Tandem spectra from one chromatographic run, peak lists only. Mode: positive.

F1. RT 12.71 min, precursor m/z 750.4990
strong (>30%): 107.9680 186.9633 365.2339 403.1363 459.3006 542.3021 590.0675 590.4780 687.5696 699.5682

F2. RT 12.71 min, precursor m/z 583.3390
strong (>30%): 124.1100 152.1089 153.1127 252.1983 253.1971 271.2488 481.2892 556.3101 556.3768 565.4563

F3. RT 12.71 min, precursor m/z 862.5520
strong (>30%): 862.5609
medium (5-30%): 803.4632 815.4721
weak (<5%): 117.0941 354.3392 382.2642 443.1870 622.1114 654.5239 753.7593

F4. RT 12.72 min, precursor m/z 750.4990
strong (>30%): 750.5087
medium (5-30%): 644.3730
weak (<5%): 207.1542 242.0959 309.2748 424.8177 443.9628 493.8346 598.3371 711.3333

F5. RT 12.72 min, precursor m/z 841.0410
strong (>30%): 841.0363
weak (<5%): 373.1161 498.1049 663.4855 671.4313 680.6072 713.4374 736.4674 760.4557 833.0773

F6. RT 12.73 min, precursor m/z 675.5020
strong (>30%): 338.3484 354.3519 623.8077 641.9325
medium (5-30%): 179.1701 189.1026 336.3331 414.1841 458.7373 490.2769

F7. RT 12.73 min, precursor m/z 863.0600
strong (>30%): 863.0599
medium (5-30%): 289.1042 464.9873 740.9415 847.1047
weak (<5%): 158.0601 290.2449 519.4721 805.0290 821.0291

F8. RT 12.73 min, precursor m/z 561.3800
strong (>30%): 520.2598 561.3777
medium (5-30%): 140.9633 250.1136 259.1335 301.2950 361.2036 518.4699 520.2740 521.2603

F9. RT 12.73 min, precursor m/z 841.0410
strong (>30%): 841.0399
medium (5-30%): 243.1646
weak (<5%): 260.9283 507.1021 573.3876 602.7185 605.4225 623.1500 644.9550 771.5443

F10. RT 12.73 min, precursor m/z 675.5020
strong (>30%): 175.1386 204.1317 320.3112 377.0562 418.7708 545.4565 577.5209 590.0152 642.4283 657.4698

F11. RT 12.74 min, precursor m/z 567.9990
strong (>30%): 201.1528 257.0783 271.8577 291.0750 296.8906 332.1064 336.2412 368.3415 540.3347 551.2878

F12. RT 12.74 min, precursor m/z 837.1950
strong (>30%): 837.1993
medium (5-30%): 357.0698 358.0764 432.0998 753.4567 829.5714
weak (<5%): 97.0695 295.2351 359.0657 553.3467

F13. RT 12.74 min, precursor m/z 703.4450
strong (>30%): 195.0019 200.1622 557.4329 583.3443 659.2814
medium (5-30%): 133.0864 177.1066 416.3647 465.5363 651.4377

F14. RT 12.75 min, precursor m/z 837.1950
strong (>30%): 837.1985
medium (5-30%): 266.9415 355.0742 360.0246 393.1631 430.1064 493.1702 505.1127
weak (<5%): 295.1067 447.3008

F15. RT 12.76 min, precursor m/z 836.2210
strong (>30%): 131.1125 281.0442 295.2311 355.0703 358.0594 431.0888 432.1114 507.0986 619.2823 796.9421

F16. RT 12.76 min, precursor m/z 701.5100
strong (>30%): 200.1655
medium (5-30%): 133.0875 195.0085 200.2000 201.1696 219.1548 423.3176 503.3102 509.4810 666.6153

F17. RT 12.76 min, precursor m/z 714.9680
strong (>30%): 714.9781
medium (5-30%): 174.0967 241.1827 329.1962 496.9732 504.8871 574.4905 642.5204 656.8907 674.3382

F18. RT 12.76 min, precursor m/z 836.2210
strong (>30%): 355.0673 358.0757 371.1350 836.2285
medium (5-30%): 257.0619 282.0686 327.9815 356.0703 359.0760 417.0342

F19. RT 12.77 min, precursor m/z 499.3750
strong (>30%): 229.1416 454.2673 463.4533
medium (5-30%): 107.0491 107.9657 271.0181 284.1831 307.0869 361.2323 432.2545

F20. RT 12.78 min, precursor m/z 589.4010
strong (>30%): 563.3572 589.4050
medium (5-30%): 242.8451 359.3386 370.1986 396.0761 446.3519 489.3077 544.2466 549.2388

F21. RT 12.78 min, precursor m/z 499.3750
strong (>30%): 499.3805
medium (5-30%): 121.0276 235.0084 235.0223 244.2112 441.3835 453.2695 455.2870 481.4737 490.9606

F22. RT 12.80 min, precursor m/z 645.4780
strong (>30%): 177.1144 223.8844 329.2532 399.1421 461.1302 492.2752 519.1785 525.4870 604.3099 605.3196

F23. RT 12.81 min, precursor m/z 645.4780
strong (>30%): 133.0837 160.0381 164.9182 188.0853 397.1947 418.2107 443.3206 519.2443 605.2968 618.3964

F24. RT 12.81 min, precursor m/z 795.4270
strong (>30%): 699.6061 795.4225
medium (5-30%): 669.3984 681.2354 684.5377 697.5159 698.3532 699.6726 706.5380 708.4576

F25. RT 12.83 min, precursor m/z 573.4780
strong (>30%): 236.1620 236.1738
medium (5-30%): 237.1672 450.2515
weak (<5%): 144.0901 184.1164 385.2661 389.3056 513.3909 515.3945

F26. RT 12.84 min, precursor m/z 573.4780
strong (>30%): 236.1557 236.1643
medium (5-30%): 190.1247 191.0320 236.1822 237.1624 237.1741 291.2567 303.9690 573.4846

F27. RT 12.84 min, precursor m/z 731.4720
strong (>30%): 195.0054 731.4821
medium (5-30%): 196.0085 387.0282 394.2585 399.1998 537.5080 613.3254 690.3080
weak (<5%): 386.2231

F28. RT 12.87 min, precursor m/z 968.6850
strong (>30%): 968.6728
medium (5-30%): 576.3972 930.1414
weak (<5%): 397.1713 642.9301 668.9549 752.3805 838.6016 867.7554 939.6087

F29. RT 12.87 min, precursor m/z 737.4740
strong (>30%): 286.2087 377.2904 423.0490 436.2846 446.1613 496.3337 547.3507 595.2924 620.9123 699.4017

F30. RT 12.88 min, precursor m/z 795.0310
strong (>30%): 795.0309
medium (5-30%): 335.2608 374.4388 768.4869
weak (<5%): 367.1242 384.7828 430.4007 434.2953 691.3514 709.7939

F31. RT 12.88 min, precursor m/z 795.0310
strong (>30%): 297.0756 389.2542 435.0645 439.3425 518.4893 576.8723 634.3893 672.9844 701.5201 773.5024

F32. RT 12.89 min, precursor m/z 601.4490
strong (>30%): 133.0853 375.1922 457.3040 477.3578 488.4427 556.3536 557.3959 578.0083 583.3583 585.2858

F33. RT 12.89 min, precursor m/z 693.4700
strong (>30%): 189.1124 247.1287 288.0099 412.8594 419.3056 537.3467 612.9783 620.4374 648.4534 663.3220

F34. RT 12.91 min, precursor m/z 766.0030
strong (>30%): 766.0125
medium (5-30%): 117.0978 266.1464 333.0598 524.4293 581.3915 682.4611 728.4687 747.3987
weak (<5%): 381.3376

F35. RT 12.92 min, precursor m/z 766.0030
strong (>30%): 108.0593 275.0852 342.2166 418.0358 510.3411 564.5154 597.8854 613.1130 638.3593 726.0875

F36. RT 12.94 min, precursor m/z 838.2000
strong (>30%): 838.2061
medium (5-30%): 558.1229 828.4941
weak (<5%): 217.1523 281.0516 435.2547 520.1216 523.3663 570.3796 821.5749

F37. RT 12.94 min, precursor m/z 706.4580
strong (>30%): 231.0937 266.9179 535.2444 548.2830 560.2319 661.4093 706.4505
medium (5-30%): 274.1386 394.0269 404.1619

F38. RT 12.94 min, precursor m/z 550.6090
strong (>30%): 123.1065 177.0935 213.1175 237.2236 334.8228 335.2142 350.1957 425.2188 509.3855 533.2006

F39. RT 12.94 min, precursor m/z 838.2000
strong (>30%): 838.2007
medium (5-30%): 552.5312
weak (<5%): 347.0937 366.1087 541.4060 579.1636 753.5197 770.1088 802.4199 833.2036

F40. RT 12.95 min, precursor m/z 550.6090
strong (>30%): 200.1674 239.2407 255.0874 346.9623 370.8682 423.1969 423.9304 458.3922 472.4009 523.3522

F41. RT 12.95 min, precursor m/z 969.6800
strong (>30%): 117.0882 284.7372 345.2303 439.2498 505.1353 566.2775 566.3687 674.9921 919.1212 961.6457

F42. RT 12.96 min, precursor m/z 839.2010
strong (>30%): 839.1975
medium (5-30%): 159.1441 281.0711 417.0339
weak (<5%): 507.0945 617.4333 641.3027 734.4504 735.7454 820.0740

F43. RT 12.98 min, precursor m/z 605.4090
strong (>30%): 605.4078
medium (5-30%): 122.1115 393.2432 405.2334 431.1743 432.4215 437.2142 501.4661 533.2877 583.5249

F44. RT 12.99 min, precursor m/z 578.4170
strong (>30%): 247.1050 301.0819 351.2908 357.0557 357.1755 402.2349 443.2556 561.3490 561.4157
medium (5-30%): 158.1202

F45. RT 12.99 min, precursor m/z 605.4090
strong (>30%): 59.0643 382.2965 438.2619 497.4441 559.2961
medium (5-30%): 329.1267 361.9324 421.3826 454.4166 520.9420

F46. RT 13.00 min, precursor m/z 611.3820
strong (>30%): 174.9846 280.1743 315.1285 364.2899 434.9546 445.2302 488.9575 529.9733 553.2131 571.0500

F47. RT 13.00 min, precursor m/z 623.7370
strong (>30%): 175.0928 357.3632 616.4214
medium (5-30%): 141.1289 277.2021 289.1207 337.3025 377.1992 472.2965 619.3924

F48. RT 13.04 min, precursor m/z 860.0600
strong (>30%): 233.1728 397.7335 483.3610 585.3570 664.2829 699.4661 776.4077 787.5936 802.5511 842.2017

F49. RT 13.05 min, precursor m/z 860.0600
strong (>30%): 223.1539 367.2097 505.3274 525.4091 541.9788 593.4506 603.0720 645.3943 745.4060 840.2822

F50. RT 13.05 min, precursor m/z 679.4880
strong (>30%): 89.0615 95.0849 107.9683 177.1093 178.0924 203.0661 247.8233 249.1457 249.8043 379.1900

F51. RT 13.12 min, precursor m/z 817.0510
strong (>30%): 817.0568
medium (5-30%): 175.1407 267.0013 281.0498 291.1960 355.0813 560.8089 690.4244 715.0024 780.6560

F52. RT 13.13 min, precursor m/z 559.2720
strong (>30%): 108.0917 205.1637 214.1084 247.0590 271.9817 276.1803 292.1086 301.1973 397.3444 541.3306

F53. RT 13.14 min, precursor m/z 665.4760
strong (>30%): 177.0993 259.2027 269.2224 385.2089 405.3467 442.3882 494.3773 555.1472 582.3256 605.3239

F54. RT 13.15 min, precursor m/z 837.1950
strong (>30%): 837.1959
medium (5-30%): 284.0599 358.0711 506.1112 641.2793
weak (<5%): 356.0740 357.0772 440.1791 467.3831 651.4234

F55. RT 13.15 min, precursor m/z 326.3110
strong (>30%): 113.0575 179.1087 279.0990 285.1012
medium (5-30%): 216.8986 244.9747 268.0063 285.1208 310.3282 312.1981

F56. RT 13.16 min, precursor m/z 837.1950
strong (>30%): 837.2001
medium (5-30%): 356.0735 357.0728 358.0817
weak (<5%): 187.1237 308.1624 343.0202 355.0625 359.0783 820.0540

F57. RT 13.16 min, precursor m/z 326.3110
strong (>30%): 239.1075 285.1101 286.1013
medium (5-30%): 80.9529 150.0753 158.0906 163.1925 198.1371 217.8820 228.0963

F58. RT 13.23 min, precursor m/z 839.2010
strong (>30%): 184.1266 522.8643 603.4019 816.4961 832.0685 839.2054
medium (5-30%): 298.2842 441.2956 756.9921 784.4909

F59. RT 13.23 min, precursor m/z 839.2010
strong (>30%): 839.2046
medium (5-30%): 206.7970 247.1732 267.0447 281.8947 302.9972 306.2032 407.3017 715.3325 811.8986

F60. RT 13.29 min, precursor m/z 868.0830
strong (>30%): 868.0877
medium (5-30%): 361.1154 381.1966 409.2831 586.3649 653.1965 682.4602 694.0861 743.9153 822.5191

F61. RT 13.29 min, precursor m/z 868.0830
strong (>30%): 868.0825
medium (5-30%): 505.3590
weak (<5%): 155.1137 167.1148 273.1809 426.3168 499.1844 580.2367 591.9161 786.9866

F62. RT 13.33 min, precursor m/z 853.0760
strong (>30%): 853.0787
medium (5-30%): 371.1021 446.1443
weak (<5%): 223.0727 469.3483 489.3277 644.4943 669.1951 816.6772 824.0536

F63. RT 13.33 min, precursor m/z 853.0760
strong (>30%): 853.0757
medium (5-30%): 291.2148 297.0981 430.1074 609.6944 833.7482
weak (<5%): 127.1414 223.0657 474.0531 586.1503

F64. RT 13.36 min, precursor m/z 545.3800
strong (>30%): 234.1533 279.1532 291.1275 402.7540 409.2934 442.0664 504.5190 527.4395 529.3868
medium (5-30%): 509.3758

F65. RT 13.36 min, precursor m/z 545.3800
strong (>30%): 123.1194 133.0924 275.0805 291.1931 331.1993 349.2012 431.3126 440.7384 528.3795 528.4114

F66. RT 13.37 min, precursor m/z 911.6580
strong (>30%): 441.3064 493.3541
medium (5-30%): 227.2024 328.2667 442.3038 494.3466 494.3742 540.4377 773.3202 842.9205

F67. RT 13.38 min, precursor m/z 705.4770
strong (>30%): 108.0862 340.9261 365.2976 421.2299 422.2372 477.3789 486.1830 518.4017 586.3589 621.4367

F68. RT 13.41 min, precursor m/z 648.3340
strong (>30%): 475.3577 648.3316
medium (5-30%): 113.0980 175.1330 177.1130 221.1437 319.3006 490.0216 561.4597 621.4171

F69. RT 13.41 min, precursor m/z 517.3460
strong (>30%): 100.1165 216.1211 253.1429 281.0448 295.1700 315.3180 337.1255 418.2630 457.2939 517.3387

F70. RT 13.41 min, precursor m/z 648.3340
strong (>30%): 163.1054 223.2103 233.2282 396.3005 479.3421 505.3536 566.9851 590.2976 603.4337 621.3428

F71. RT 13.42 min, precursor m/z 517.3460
strong (>30%): 109.0614 127.0780 178.0126 231.0980 247.0366 263.0500 419.2474 470.4501 476.3892 500.3781

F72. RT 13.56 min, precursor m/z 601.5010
strong (>30%): 89.0601 262.2396 283.1619 296.1382 301.2861 321.2705 412.2696 416.2449 458.8037 601.4936

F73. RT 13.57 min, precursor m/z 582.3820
strong (>30%): 250.1893 272.8607 282.2685 297.2581 415.0760 457.3713 465.4436 546.5408 554.3382 555.3207

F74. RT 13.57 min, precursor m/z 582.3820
strong (>30%): 175.1254 185.0992 258.1309 327.2892 453.3597 494.3302 554.3204
medium (5-30%): 131.0675 133.0935 555.3271

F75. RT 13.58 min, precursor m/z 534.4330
strong (>30%): 207.0984
medium (5-30%): 137.1014 140.1192 147.0792 165.0922 247.0370 304.1755 472.4155 491.2848 517.4611

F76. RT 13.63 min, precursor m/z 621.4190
strong (>30%): 133.0888 137.1331 177.1159 198.1950 236.1498 281.0311 335.2129 335.2534 523.4741 580.9682

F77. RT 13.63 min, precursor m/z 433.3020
strong (>30%): 149.0227 149.0315
medium (5-30%): 107.0928 121.1080 383.3580 383.3838
weak (<5%): 109.0856 150.0239 250.1498 433.3057

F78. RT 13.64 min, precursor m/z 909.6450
strong (>30%): 240.0832 273.1646 283.3070 312.2618 389.2502 429.1055 635.3063 867.6458 873.6489 909.6413

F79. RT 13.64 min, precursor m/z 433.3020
strong (>30%): 149.0242
medium (5-30%): 89.0642 275.1588 317.2342 327.9751 387.1711 389.1593
weak (<5%): 176.0626 316.1451

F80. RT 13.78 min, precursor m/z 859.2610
strong (>30%): 282.0647 441.2827 441.3033 479.2321 578.4601 722.5994 773.0154 796.5511

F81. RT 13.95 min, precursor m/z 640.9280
strong (>30%): 640.9324
medium (5-30%): 273.2541 283.2604 311.2992 337.2407 378.2900 379.2345 401.2701 541.8420 595.2375

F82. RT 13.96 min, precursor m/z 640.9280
strong (>30%): 79.0555 109.0991 149.0164 191.1280 234.0858 355.2879 429.2848 437.0541 595.3776 611.4803

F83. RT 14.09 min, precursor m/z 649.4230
strong (>30%): 649.4269
medium (5-30%): 161.1316 179.1108 185.1126 185.1505 214.1382 255.1805 295.1647 408.1534 433.3312

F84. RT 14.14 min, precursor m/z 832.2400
strong (>30%): 281.0518 355.0684
medium (5-30%): 186.1252 221.0880 356.0667 429.0830 465.4220 503.1049 572.4720 813.5115

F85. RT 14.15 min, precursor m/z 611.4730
strong (>30%): 177.1139 241.1607 253.2146 282.1470 355.0702 366.2828 481.3772 487.3772 529.2939 573.4880

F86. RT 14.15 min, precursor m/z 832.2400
strong (>30%): 355.0701
medium (5-30%): 221.0784 355.0562 355.0890 415.0555 503.1191 503.1547 577.1025 703.5471 832.2389

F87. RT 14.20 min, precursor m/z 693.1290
strong (>30%): 693.1378
medium (5-30%): 117.0938 490.3395 492.5067 608.4089
weak (<5%): 74.0954 228.1527 429.0859 665.1202

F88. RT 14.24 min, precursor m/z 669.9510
strong (>30%): 97.0734 145.1052 313.1931 358.0741 437.2752 503.3124 598.5653 610.9669 624.3745 643.3716

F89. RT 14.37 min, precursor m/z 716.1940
strong (>30%): 180.1180 195.0051 221.1357 449.3423 503.3086 546.5200 672.4591 676.3935 701.1589 708.3278

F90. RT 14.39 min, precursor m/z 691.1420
strong (>30%): 191.1113 223.0751 335.3040 402.8442 426.3981 514.9607 661.2863 663.4857 664.5051 673.1107

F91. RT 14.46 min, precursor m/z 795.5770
strong (>30%): 534.0376 754.6656
medium (5-30%): 100.1122 298.1442 447.2847 653.2816 711.3001 760.2858 777.7895

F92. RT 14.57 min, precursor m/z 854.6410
strong (>30%): 854.6337
medium (5-30%): 206.9040 404.2481 578.4343 771.6449 786.6132 813.9890 825.5654

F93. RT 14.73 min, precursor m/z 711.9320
strong (>30%): 329.1145 434.0535 436.3327 555.3534 560.5269 586.3468 609.4180 654.9671 655.5789 676.4082

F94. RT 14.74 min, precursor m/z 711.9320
strong (>30%): 273.6970 672.0944
medium (5-30%): 217.0825 304.0292 332.3218 406.4579 544.3120 614.9238 690.7019 695.4507

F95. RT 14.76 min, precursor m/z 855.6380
strong (>30%): 855.6322
medium (5-30%): 387.3324 797.5676
weak (<5%): 177.1185 250.1267 275.1165 517.1455 771.1434 780.0193 814.9604

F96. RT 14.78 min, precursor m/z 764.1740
strong (>30%): 764.1790
medium (5-30%): 149.0565 197.1285 227.9807 276.8964 431.0952 439.2708 482.3406 485.2314 747.7294

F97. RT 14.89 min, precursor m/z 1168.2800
strong (>30%): 471.0481 1168.2850
medium (5-30%): 946.2436

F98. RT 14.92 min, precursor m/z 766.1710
strong (>30%): 766.1752
medium (5-30%): 78.0293 139.1486 342.0166 445.1315 555.4246 609.4208
weak (<5%): 113.1379 402.2546 532.9478

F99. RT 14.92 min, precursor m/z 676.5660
strong (>30%): 178.1156 237.1607 367.2131 371.3230 413.3060 554.8884 592.1174 616.5299 618.9655 631.4833

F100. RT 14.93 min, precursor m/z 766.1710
strong (>30%): 766.1788
medium (5-30%): 675.4383
weak (<5%): 141.1848 195.0020 195.1733 430.0862 577.5156 599.3439 703.9596 721.4503

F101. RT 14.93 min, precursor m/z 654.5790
strong (>30%): 163.1205 283.2683 312.2923 370.3346 370.3539
medium (5-30%): 147.0613 284.2658 311.2846 311.3047 435.9146

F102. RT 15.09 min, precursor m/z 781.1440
strong (>30%): 781.1517
medium (5-30%): 185.1170 668.7172
weak (<5%): 117.0900 155.1835 409.4027 627.3285 632.0874 671.9307 770.5074

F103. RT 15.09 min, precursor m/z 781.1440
strong (>30%): 781.1457
medium (5-30%): 342.1473 560.4725 569.2741 628.4512 741.5527 752.9965 761.1281
weak (<5%): 437.2722

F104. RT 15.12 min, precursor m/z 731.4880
strong (>30%): 731.4880
medium (5-30%): 112.8844 195.0044 327.2000 373.2200 516.6778 648.0247 715.2001

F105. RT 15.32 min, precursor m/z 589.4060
strong (>30%): 589.4123
medium (5-30%): 123.9435 133.0882 175.0337 216.9251 255.2290 462.9739 466.0196 503.0485 561.3113

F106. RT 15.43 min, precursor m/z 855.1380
strong (>30%): 737.5101 855.1308
medium (5-30%): 233.1729 685.9454 724.1898

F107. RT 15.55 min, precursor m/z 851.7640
strong (>30%): 189.0504 255.1609 261.0718 384.1464 429.2670 513.4603 545.3643 603.3982 816.6042 825.5239

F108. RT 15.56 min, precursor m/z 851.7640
strong (>30%): 189.1387 283.2990 597.4539 663.7698

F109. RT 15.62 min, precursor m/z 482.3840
strong (>30%): 441.2990
medium (5-30%): 89.0596 313.0142 355.1829 437.3125 442.2603
weak (<5%): 134.0278 209.0305 252.1358

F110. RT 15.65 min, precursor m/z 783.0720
strong (>30%): 783.0800
medium (5-30%): 99.0871 122.0946 608.4231 711.2075
weak (<5%): 137.1056 606.9328 768.2646

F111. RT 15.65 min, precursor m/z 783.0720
strong (>30%): 783.0765
medium (5-30%): 188.9577 231.0565 233.0939 408.8939 444.1128 505.4213 699.0784 726.5234 777.3021

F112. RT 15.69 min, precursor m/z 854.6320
strong (>30%): 269.9815 482.0942 593.0590 619.8701 639.8856 737.2209 751.1810 814.3434 832.8960

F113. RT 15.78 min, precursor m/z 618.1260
strong (>30%): 175.1380 224.0469 241.2103 255.2522 283.2777 331.9381 360.0733 361.0631 366.3227 515.9041

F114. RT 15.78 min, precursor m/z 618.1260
strong (>30%): 255.2399 264.1161 283.2528 283.2647 284.2651 345.2291 490.1855 533.0544 582.3792 591.1644

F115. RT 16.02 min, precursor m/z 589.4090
strong (>30%): 161.0157 243.9398 454.2009 469.0531 487.3571 509.2756 528.8808 549.3604 566.3087

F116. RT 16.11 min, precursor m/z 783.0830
strong (>30%): 783.0855
medium (5-30%): 418.2849 495.3141 764.5682
weak (<5%): 332.1918 460.1392 591.8805

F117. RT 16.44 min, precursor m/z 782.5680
strong (>30%): 782.5670
medium (5-30%): 195.0953 203.0260 399.6709 418.1385 568.0009 613.0953 764.8552 780.9448

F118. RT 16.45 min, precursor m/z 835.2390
strong (>30%): 355.0714 356.0732 357.0675 358.0668 835.2280
medium (5-30%): 221.0856 281.0484 283.0476 284.0480 505.1125

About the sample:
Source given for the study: cover crops
Preparation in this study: Root exudates analyzed by UPLC coupled to Xevo G2-XS Q-TOF mass spectrometer in fast DDA mode.
Sample: material: root exudate
Data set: CoverCrop RootExudates LCMS/MS DDA
